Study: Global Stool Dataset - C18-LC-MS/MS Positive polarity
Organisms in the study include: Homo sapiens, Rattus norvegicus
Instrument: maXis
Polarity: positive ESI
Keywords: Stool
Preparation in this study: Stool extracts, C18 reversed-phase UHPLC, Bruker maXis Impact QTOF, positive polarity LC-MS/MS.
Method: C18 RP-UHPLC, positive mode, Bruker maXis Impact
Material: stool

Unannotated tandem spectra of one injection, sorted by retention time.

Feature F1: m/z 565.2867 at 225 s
116.072 4
124.078 2
126.097 2
129.103 4
130.086 2
136.077 5
143.119 2
150.057 2
164.073 7
166.085 2
173.128 2
180.102 6
182.083 17
183.080 2
187.108 2
204.098 2
207.115 2
213.129 2
213.161 3
228.104 2
228.140 3
229.123 3
229.153 2
235.108 4
255.148 2
257.093 4
274.131 2
286.137 3
298.153 2
299.143 2
301.122 2
323.163 4
335.115 2
345.140 2
347.160 3
565.287 100

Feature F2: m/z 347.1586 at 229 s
99.047 29
120.081 48
123.116 31
126.092 33
140.107 31
146.088 28
147.092 39
157.134 38
159.083 47
160.078 34
166.084 42
169.099 32
170.063 37
173.128 33
180.104 31
183.104 28
195.115 35
204.063 55
204.108 32
211.081 43
213.129 43
217.111 36
219.114 35
227.148 30
237.130 28
247.146 100
249.053 31
255.141 47
256.145 33
259.137 29
265.088 40
283.136 50
301.147 41
309.084 34
310.089 35
347.160 58

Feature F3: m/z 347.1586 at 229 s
97.076 18
108.046 16
108.077 22
110.073 17
120.082 34
129.105 19
131.049 21
136.075 24
138.091 18
145.064 15
147.094 20
147.114 19
159.077 18
162.095 17
171.078 17
180.106 35
184.076 18
187.071 16
197.098 16
198.092 19
204.103 22
213.129 20
223.080 17
237.122 26
245.127 20
247.146 100
255.138 69
257.153 19
267.068 30
274.112 22
301.146 21
303.134 17
328.161 16
330.140 18
345.148 17
345.186 19

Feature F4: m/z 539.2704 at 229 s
107.083 3
110.072 3
120.082 5
126.090 2
129.104 3
130.086 3
132.101 2
136.077 3
150.092 3
156.080 3
159.093 3
166.089 4
180.102 5
182.080 3
187.075 3
187.112 3
198.117 2
213.094 3
213.126 4
215.139 3
217.121 2
219.111 2
224.141 3
229.154 4
257.087 3
284.116 3
293.169 3
294.118 3
367.189 3
384.123 2
423.210 2
452.175 2
481.266 20
482.272 6
519.230 2
539.271 100

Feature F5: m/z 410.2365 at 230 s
91.056 15
105.071 17
110.072 19
120.082 55
130.068 14
131.087 14
136.076 16
141.068 18
150.056 15
152.080 15
156.075 17
159.091 25
162.092 15
166.088 31
168.101 23
180.103 34
183.116 15
185.100 16
192.072 18
195.120 17
201.123 22
215.138 25
227.178 21
231.113 39
255.173 37
256.179 14
277.123 43
278.137 14
283.172 18
287.154 16
333.150 16
344.199 18
351.164 100
357.186 14
408.206 16
410.233 27

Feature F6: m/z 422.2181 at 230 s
116.071 31
120.082 95
129.103 30
130.084 28
133.065 35
136.076 71
157.134 43
159.092 32
165.108 29
166.085 31
167.086 37
173.130 30
179.117 37
180.101 79
181.102 33
195.083 45
206.076 33
212.104 29
216.121 32
217.098 28
228.104 29
233.114 28
246.121 38
263.111 27
266.096 28
269.130 33
290.127 28
293.134 29
300.126 29
310.116 28
352.139 32
355.119 35
362.198 67
363.158 34
420.181 28
422.221 100

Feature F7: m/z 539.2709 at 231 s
114.059 5
116.071 9
120.080 13
129.103 8
130.086 6
136.075 7
143.119 5
147.116 5
156.077 5
180.104 16
181.104 6
192.106 6
199.113 5
206.115 6
212.133 5
213.128 5
215.141 9
226.119 5
227.105 10
229.155 6
243.132 5
253.086 6
286.120 7
295.163 6
299.135 5
303.144 6
351.662 5
367.129 6
373.171 5
377.222 5
407.195 6
454.244 5
481.269 14
482.264 5
536.306 6
539.269 100

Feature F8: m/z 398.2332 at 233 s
105.072 18
107.089 19
110.072 22
116.072 15
120.082 26
121.101 14
129.104 25
130.088 20
131.086 18
136.076 16
147.044 14
147.116 25
162.091 13
164.071 17
165.129 15
171.114 15
173.092 18
180.103 35
182.093 15
190.092 17
191.109 16
211.149 18
225.102 17
229.156 18
235.134 13
237.132 13
239.181 33
255.143 13
257.121 16
269.124 15
278.098 18
285.185 24
367.177 13
380.221 20
396.253 15
398.235 100

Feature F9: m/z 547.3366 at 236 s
102.053 8
120.082 10
129.102 24
132.103 9
133.087 100
134.090 20
136.076 16
143.120 10
150.058 11
151.079 11
158.094 8
166.086 9
168.101 8
169.097 8
173.098 8
174.090 10
175.097 9
177.113 55
178.113 11
180.106 11
189.100 8
190.087 9
200.121 8
206.118 11
208.105 8
215.138 15
233.094 9
240.105 8
247.117 8
251.142 8
255.150 8
271.122 8
286.142 11
321.169 9
326.136 8
545.277 8

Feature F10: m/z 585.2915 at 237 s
127.042 9
129.102 16
130.069 11
130.092 10
136.077 17
164.111 8
180.104 20
185.092 11
187.149 12
198.123 9
201.122 11
206.118 14
208.100 9
210.118 12
213.090 13
213.124 12
215.141 17
228.139 9
229.136 8
240.136 9
244.095 12
244.125 9
245.109 11
249.124 11
255.114 9
284.188 8
342.130 10
405.127 10
414.240 9
457.197 10
512.236 11
524.248 10
531.808 9
583.280 9
583.308 9
585.290 100

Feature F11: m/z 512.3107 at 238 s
102.053 39
110.071 75
120.080 48
129.102 88
130.088 45
136.076 40
143.120 48
147.078 39
152.070 41
155.085 37
159.093 38
169.100 45
169.135 49
180.104 71
181.106 50
184.073 50
185.163 61
187.145 45
199.106 50
206.117 46
209.093 42
211.149 45
215.140 64
218.098 39
225.135 44
226.115 43
227.105 100
231.121 40
235.116 54
239.140 51
255.140 39
259.167 39
281.111 43
284.114 47
387.158 41
474.206 37

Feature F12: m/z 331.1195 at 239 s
103.055 5
107.049 5
120.081 6
121.066 8
123.045 25
124.049 4
133.064 6
134.095 4
137.059 7
146.061 5
149.060 100
150.064 9
151.064 4
160.074 5
161.060 27
162.069 6
165.056 10
173.128 4
175.075 4
177.058 5
180.104 6
186.091 4
194.096 7
197.103 4
204.102 8
225.090 8
239.107 4
244.094 4
249.089 11
267.068 5
277.091 4
280.077 8
286.069 4
295.098 8
313.105 7
329.151 6

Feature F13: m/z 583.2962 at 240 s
110.072 8
120.082 9
126.091 8
129.103 7
136.077 15
141.104 9
147.112 6
155.084 6
169.136 9
172.073 7
173.064 6
180.103 13
181.104 6
199.180 10
214.111 8
217.144 6
225.130 7
227.174 16
236.128 9
244.093 6
245.113 35
253.157 7
261.073 6
283.109 6
283.146 6
296.162 6
302.156 6
336.118 6
342.133 6
345.185 7
348.153 6
452.760 6
458.187 7
525.288 12
567.291 8
583.295 100

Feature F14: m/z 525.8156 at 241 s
102.056 12
110.071 13
120.079 22
129.104 31
136.077 27
138.091 15
143.118 14
155.080 12
156.078 18
168.104 17
169.096 15
173.128 75
174.134 12
180.103 25
186.091 13
199.110 43
201.123 28
215.140 15
227.104 47
229.155 100
236.099 11
245.084 12
271.143 12
286.108 11
297.193 11
325.189 14
326.173 23
397.245 15
425.755 21
426.261 20
426.756 14
508.287 13
511.154 13
523.316 15
524.234 13
524.313 17

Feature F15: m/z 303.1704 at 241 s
98.060 10
105.070 10
108.080 9
119.088 9
120.081 24
121.083 11
124.076 22
126.093 10
130.086 11
131.051 12
135.057 11
138.090 18
143.116 9
144.081 10
146.096 14
150.091 16
159.089 10
160.077 10
164.074 10
165.053 14
172.047 9
173.076 9
180.103 100
180.130 11
181.104 12
187.037 9
189.052 9
200.103 11
238.212 10
242.131 11
244.104 10
256.114 10
258.165 9
284.136 10
301.170 10
301.205 11

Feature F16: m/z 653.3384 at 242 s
116.071 2
120.081 2
128.071 1
129.102 1
133.084 2
136.075 2
144.078 1
149.061 1
169.060 1
180.103 4
182.076 1
183.080 1
187.153 2
202.084 1
215.088 1
215.139 2
229.120 2
229.155 2
238.126 2
241.118 1
292.129 2
293.112 1
301.155 1
325.128 1
327.142 2
333.141 1
344.169 1
368.176 1
371.185 2
372.135 1
388.149 1
442.161 1
443.266 1
610.289 1
651.317 1
653.339 100

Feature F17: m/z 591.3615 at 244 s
110.061 12
120.083 15
129.102 12
133.086 100
134.090 13
147.073 12
166.087 17
173.131 13
177.113 57
178.116 9
180.103 49
187.107 9
187.143 12
203.103 9
215.138 10
217.088 10
221.140 11
229.156 11
243.132 13
263.137 9
274.152 10
281.123 9
284.162 9
298.142 11
315.164 11
317.148 10
318.151 10
327.201 9
330.163 9
346.168 11
362.166 10
410.201 10
418.193 12
574.290 10
589.237 9
589.299 9

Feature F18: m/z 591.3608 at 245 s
116.072 24
120.080 31
129.104 25
133.087 100
134.090 29
136.075 22
142.087 22
144.067 22
173.131 23
177.112 85
178.088 20
180.102 41
187.106 20
203.068 26
209.092 20
215.146 36
216.142 20
217.147 21
222.118 34
229.153 26
237.082 20
247.059 20
247.105 22
274.149 25
279.129 24
287.140 28
289.116 22
310.130 26
315.141 20
362.173 23
392.196 22
416.210 25
428.194 21
586.326 20
589.288 30
591.363 20

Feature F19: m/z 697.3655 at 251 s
107.050 2
120.081 4
126.090 5
129.102 4
133.086 3
136.077 4
141.069 2
142.095 2
148.114 2
164.071 7
173.134 2
180.104 4
182.082 12
183.086 3
187.146 2
201.124 2
203.103 3
209.106 2
215.141 2
229.156 5
235.105 2
243.132 3
245.112 2
289.157 5
303.173 3
307.171 2
325.185 3
326.181 2
339.110 2
347.164 5
363.171 2
376.188 3
387.138 2
694.318 2
695.361 2
697.364 100

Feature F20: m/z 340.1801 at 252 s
94.064 19
108.051 26
108.082 18
110.094 18
123.043 24
124.076 32
129.104 17
131.086 20
132.081 20
136.077 45
136.100 20
137.077 28
146.062 25
147.044 27
148.078 24
150.089 18
159.092 23
162.095 19
164.072 100
165.075 63
166.089 27
178.092 30
180.105 27
182.078 20
183.087 28
186.097 21
193.140 18
200.081 23
206.093 25
213.142 19
214.109 23
239.167 18
251.083 19
281.101 23
293.169 18
303.109 18

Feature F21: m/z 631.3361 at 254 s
116.072 9
120.085 14
129.104 11
136.077 21
144.068 10
156.080 10
164.072 59
165.074 11
166.086 9
168.100 13
180.102 41
182.082 100
183.083 13
196.092 9
201.123 10
206.115 10
211.145 9
215.137 9
217.098 9
227.106 9
265.106 9
283.141 8
289.158 20
291.174 12
295.144 15
303.170 9
307.168 29
309.181 18
310.102 9
315.132 8
325.145 10
344.189 8
359.160 12
379.139 9
629.286 8
629.337 10

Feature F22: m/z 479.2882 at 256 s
120.081 7
125.072 100
126.073 10
136.076 5
159.092 3
166.086 4
168.103 19
173.129 4
180.103 12
187.108 3
187.146 7
192.104 5
201.103 4
216.102 4
222.114 4
233.130 4
259.144 6
260.130 33
261.131 4
275.141 4
293.187 8
294.190 3
301.158 4
319.164 8
340.203 10
341.205 3
400.224 26
401.230 8
461.307 4

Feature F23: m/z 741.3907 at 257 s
116.071 2
132.105 1
136.076 3
150.064 2
152.064 1
156.077 2
164.069 1
173.126 2
180.104 2
182.083 4
187.109 2
195.073 1
214.120 2
216.141 2
217.131 2
226.077 1
229.155 2
230.068 2
237.090 1
252.104 2
275.083 1
279.172 2
293.116 2
305.185 3
312.146 1
327.132 2
356.230 1
359.152 2
477.710 2
524.278 2
550.281 2
575.291 1
598.282 1
613.242 2
739.260 2
741.390 100

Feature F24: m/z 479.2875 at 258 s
110.073 8
120.080 11
125.071 100
126.076 7
130.087 7
136.076 8
150.072 6
156.076 7
159.092 9
166.087 24
168.102 28
170.115 6
173.129 15
180.102 24
181.104 8
187.108 7
187.146 13
207.110 7
215.141 8
216.106 9
231.113 8
234.119 6
235.107 8
251.142 6
260.128 36
275.139 10
275.176 7
293.184 14
301.156 6
319.168 10
340.204 17
396.195 9
400.225 26
401.228 10
402.229 6
477.229 7

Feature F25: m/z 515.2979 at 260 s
110.071 27
116.070 9
120.083 12
125.098 9
126.093 9
130.065 9
157.133 17
162.104 9
164.072 16
166.088 9
168.103 10
171.104 14
180.103 21
181.104 8
185.129 14
185.162 9
187.107 9
189.113 12
211.117 19
213.136 14
225.135 49
226.138 8
235.150 8
237.092 9
247.075 16
265.083 19
267.105 8
293.081 17
295.099 10
311.090 30
312.091 10
347.122 10
390.212 100
391.216 24
512.231 9
515.299 29

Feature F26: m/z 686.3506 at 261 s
110.072 8
129.102 12
130.067 12
132.082 7
136.074 7
137.059 11
159.093 68
160.095 10
170.062 15
180.103 23
181.104 8
187.108 100
188.110 19
213.094 7
215.103 67
216.105 6
267.125 7
269.146 7
271.110 7
305.186 8
307.118 6
314.172 47
315.179 7
318.162 6
329.118 8
356.157 13
373.185 27
374.188 9
399.179 8
441.239 7
500.249 20
501.248 8
562.290 7
667.263 8
684.240 7
684.322 8

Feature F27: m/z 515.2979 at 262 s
110.071 38
120.081 22
129.105 17
130.087 17
136.076 23
150.099 19
157.132 53
159.090 17
166.088 21
180.102 80
182.081 18
185.130 47
187.149 17
189.109 18
201.122 25
213.133 34
214.139 18
217.119 23
221.095 19
225.135 100
229.155 28
245.076 18
261.141 17
265.087 35
267.111 18
293.081 35
293.197 19
302.151 23
303.173 20
320.161 18
348.177 18
390.214 81
391.182 19
513.262 26
513.343 20
515.292 36

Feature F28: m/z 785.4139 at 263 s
116.071 3
120.087 3
133.087 3
136.079 3
156.079 2
164.074 3
166.091 2
171.076 2
180.104 5
193.097 2
210.126 2
229.123 3
229.155 3
230.115 2
265.153 2
274.117 2
275.131 2
286.130 2
287.146 3
293.185 2
294.114 2
303.170 2
316.133 3
366.159 3
413.177 3
462.253 2
482.222 2
485.258 2
489.182 2
492.191 2
545.277 3
558.221 2
707.368 2
782.357 3
783.322 4
785.416 100

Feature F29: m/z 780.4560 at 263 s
117.093 25
120.085 25
133.086 59
136.076 25
155.069 29
164.075 25
169.099 24
177.113 58
180.102 100
181.099 28
182.080 35
186.121 20
187.100 23
217.125 28
221.097 23
229.120 25
245.113 27
261.134 26
305.151 24
306.165 22
331.177 21
335.190 22
368.168 22
419.219 21
430.231 27
452.164 23
453.282 22
475.160 21
477.183 22
478.181 20
500.200 21
545.183 21
620.230 22
763.434 34
778.383 24
780.455 29

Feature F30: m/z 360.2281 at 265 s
107.049 4
111.078 5
120.082 10
124.078 5
133.069 6
133.088 5
145.078 5
146.097 7
149.096 5
150.053 5
156.082 7
160.110 6
162.092 11
162.117 5
166.086 13
170.062 12
173.086 5
175.121 5
180.078 5
180.102 24
181.074 4
181.103 7
187.145 10
188.108 6
192.101 8
206.117 100
207.123 11
217.133 17
218.117 22
219.119 7
235.144 23
285.095 5
300.167 5
343.208 5
345.142 5
358.139 5

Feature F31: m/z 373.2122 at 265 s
107.049 14
120.081 21
123.047 14
126.090 18
131.084 14
133.086 19
136.074 16
137.058 17
158.061 13
166.084 15
168.102 23
170.061 45
172.114 16
178.091 13
180.102 59
187.107 27
188.115 16
198.054 13
198.092 15
201.123 15
211.119 15
242.123 13
246.121 29
267.031 15
268.070 15
269.080 100
273.160 22
276.148 13
283.096 66
284.101 17
311.094 20
311.170 15
314.082 13
348.164 13
355.156 16
371.191 13

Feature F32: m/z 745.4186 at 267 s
110.075 7
120.081 14
126.090 7
129.102 14
136.076 15
147.110 7
180.101 32
184.108 7
189.124 7
201.126 7
215.101 7
227.107 7
229.154 14
235.106 7
241.127 12
244.092 6
254.114 6
255.150 10
265.159 7
269.109 7
305.188 7
306.184 9
331.158 12
354.195 8
367.119 7
411.095 7
433.232 9
435.197 7
439.165 7
441.197 7
444.176 7
445.193 7
496.222 9
539.232 7
743.336 8
745.418 100

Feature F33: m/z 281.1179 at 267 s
91.054 8
93.072 7
103.055 16
105.072 6
107.049 15
112.076 5
120.081 100
121.083 11
131.086 5
132.100 4
133.064 12
134.096 8
138.088 4
145.065 14
148.112 6
155.974 4
159.086 6
160.080 4
161.059 35
163.050 18
170.095 5
180.103 11
186.111 4
187.074 5
206.153 5
211.114 5
219.113 4
220.084 6
221.092 7
235.142 4
237.100 5
239.105 7
242.128 6
246.111 4
263.117 9
279.208 5

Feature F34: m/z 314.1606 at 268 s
105.072 7
107.050 23
122.084 25
126.091 31
133.066 57
135.092 10
137.063 9
138.088 8
145.065 41
159.082 9
161.059 50
166.084 7
166.122 12
168.079 9
179.069 15
180.103 10
182.105 9
185.108 14
187.075 11
194.117 9
196.132 15
208.134 11
211.073 8
213.140 100
214.141 25
221.095 8
232.137 11
236.129 27
237.090 8
239.110 19
248.078 16
250.146 17
257.132 8
263.107 20
278.135 8
281.113 8

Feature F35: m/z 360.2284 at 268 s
108.080 6
120.083 4
121.085 7
126.093 6
130.065 6
132.081 4
133.064 6
147.042 4
147.085 4
159.116 5
160.111 5
166.085 10
175.119 8
177.052 5
180.102 22
188.072 4
192.101 12
196.140 4
200.130 7
204.063 14
205.062 4
206.118 100
217.136 6
218.118 19
219.088 5
228.097 6
228.154 5
229.138 5
235.145 33
236.146 5
242.124 7
243.114 6
245.111 5
270.149 5
283.098 5
341.153 5

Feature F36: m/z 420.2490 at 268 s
108.081 13
116.074 13
120.080 16
132.081 16
136.076 10
150.093 19
166.087 11
168.104 34
174.131 13
180.102 54
181.105 12
188.071 10
192.103 11
193.100 12
194.110 10
195.110 9
202.091 10
206.119 14
208.098 22
209.096 9
220.134 18
221.132 10
234.151 16
251.089 10
256.046 10
259.144 19
276.113 12
277.156 34
293.144 11
294.158 23
295.163 67
296.171 15
303.171 11
418.173 10
418.236 10
420.249 100

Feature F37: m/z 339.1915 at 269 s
136.076 46
137.079 7
164.071 100
165.074 12
182.082 15

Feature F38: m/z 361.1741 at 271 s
105.068 8
120.081 10
123.045 11
135.093 8
146.098 11
147.053 10
149.059 9
155.090 8
159.117 9
162.093 10
164.072 12
166.085 26
167.093 8
168.105 8
170.097 8
175.120 12
180.102 21
183.115 8
192.105 15
204.064 25
206.118 100
207.122 25
210.131 9
217.135 8
218.120 32
220.128 10
233.170 9
235.144 48
257.085 10
295.059 14
323.054 25
325.061 10
327.086 14
341.066 21
359.227 9
361.171 34

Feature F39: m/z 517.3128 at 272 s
110.071 28
116.072 4
162.103 6
168.101 4
180.104 18
181.106 5
194.117 4
207.124 6
213.134 8
225.135 100
226.138 17
517.314 28

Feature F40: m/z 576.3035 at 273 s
120.080 8
129.102 7
136.075 9
159.088 8
161.057 10
166.088 13
168.102 11
173.125 6
180.102 51
181.105 7
187.143 10
197.128 6
199.111 6
202.089 6
212.108 6
255.139 7
269.170 7
271.151 7
297.039 8
303.175 8
305.186 10
361.186 7
367.081 7
393.098 7
395.075 21
396.078 11
419.076 9
429.200 7
433.209 17
434.210 7
451.219 98
452.223 25
497.120 10
573.296 7
574.249 8
576.303 100
